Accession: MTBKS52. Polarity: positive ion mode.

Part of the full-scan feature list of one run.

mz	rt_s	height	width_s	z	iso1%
443.308	1049	2.3e1	3	-	-
583.448	1049	2.3e1	10	-	-
599.595	1049	1.7e1	5	-	-
633.570	1049	5.7e1	11	-	-
595.554	1049	5.6e1	13	-	-
560.481	1049	5.0e1	8	-	-
587.487	1049	4.5e1	7	-	-
510.467	1049	4.2e1	8	-	-
338.325	1049	4.0e1	7	-	-
693.616	1049	3.9e1	4	-	-
657.558	1049	3.6e1	11	-	-
683.588	1049	2.4e1	6	-	-
745.674	1049	1.5e1	3	-	-
678.632	1050	6.5e1	10	-	-
605.528	1050	6.3e1	5	-	-
441.281	1050	5.5e1	10	-	-
469.891	1050	4.3e1	6	-	-
712.613	1050	2.6e1	3	-	-
217.097	1050	1.9e1	5	-	-
663.600	1050	4.9e1	6	-	-
522.474	1050	4.7e1	7	-	-
643.555	1050	2.8e1	6	-	-
773.751	1050	1.5e1	5	-	-
630.542	1051	6.6e1	8	-	-
524.479	1051	5.4e1	14	-	-
679.624	1051	4.7e1	3	-	-
617.531	1051	4.3e1	5	-	-
561.477	1051	3.4e1	6	-	-
537.483	1051	3.2e1	7	-	-
554.525	1051	6.3e1	15	-	-
672.596	1051	5.2e1	7	-	-
527.505	1051	1.9e1	7	-	-
471.308	1051	1.7e1	5	-	-
688.606	1052	6.0e1	13	-	-
602.507	1052	5.9e1	7	-	-
273.160	1052	5.2e1	13	-	-
615.514	1052	4.6e1	6	-	-
698.616	1052	4.0e1	4	-	-
558.462	1052	3.0e1	8	-	-
548.479	1052	5.9e1	5	-	-
605.537	1052	5.4e1	6	-	-
665.624	1052	4.0e1	5	-	-
546.471	1052	3.7e1	3	-	-
215.123	1052	3.0e1	5	-	-
518.443	1052	2.4e1	7	-	-
802.752	1052	1.8e1	3	-	-
562.489	1053	6.2e1	4	-	-
567.521	1053	5.8e1	12	-	-
574.494	1053	4.7e1	10	-	-
521.444	1053	3.4e1	5	-	-
696.609	1053	3.4e1	5	-	-
823.470	1053	2.8e1	4	-	-
605.853	1053	2.2e1	9	-	-
504.423	1053	1.6e1	7	-	-
536.486	1053	6.2e1	7	-	-
591.515	1053	5.9e1	3	-	-
692.653	1053	5.6e1	3	-	-
702.630	1053	5.0e1	4	-	-
560.473	1053	4.9e1	8	-	-
718.642	1053	4.2e1	7	-	-
182.189	1053	3.5e1	6	-	-
717.644	1053	2.5e1	10	-	-
540.510	1054	6.6e1	35	-	-
638.613	1054	6.3e1	7	-	-
553.514	1054	5.5e1	16	-	-
577.514	1054	4.4e1	4	-	-
706.655	1054	4.3e1	8	-	-
494.440	1054	2.7e1	5	-	-
102.096	1054	2.0e1	18	-	-
530.798	1054	1.9e1	9	-	-
470.444	1054	1.5e1	3	-	-
941.649	1054	1.4e1	7	-	-
550.495	1054	6.5e1	14	-	-
603.517	1054	6.0e1	9	-	-
588.509	1054	5.4e1	4	-	-
549.478	1054	4.2e1	2	-	-
186.145	1054	3.9e1	5	-	-
601.491	1054	3.9e1	6	-	-
533.440	1054	2.9e1	5	-	-
579.519	1055	5.0e1	4	-	-
663.614	1055	4.9e1	5	-	-
621.570	1055	4.3e1	4	-	-
186.150	1055	3.7e1	5	-	-
609.565	1055	4.4e1	6	-	-
563.487	1055	4.2e1	10	-	-
625.598	1055	2.9e1	4	-	-
781.137	1055	1.7e1	2	-	-
102.131	1056	4.1e1	7	-	-
229.133	1056	3.1e1	5	-	-
462.826	1056	2.9e1	9	-	-
822.472	1056	5.3e1	6	-	-
105.959	1056	3.9e1	6	-	-
413.250	1056	3.8e1	11	-	-
647.585	1056	3.8e1	3	-	-
565.502	1056	3.7e1	3	-	-
597.441	1056	1.4e1	4	-	-
530.803	1057	3.8e1	4	-	-
617.537	1057	3.6e1	5	-	-
585.476	1057	3.5e1	6	-	-
326.867	1057	3.4e1	8	-	-
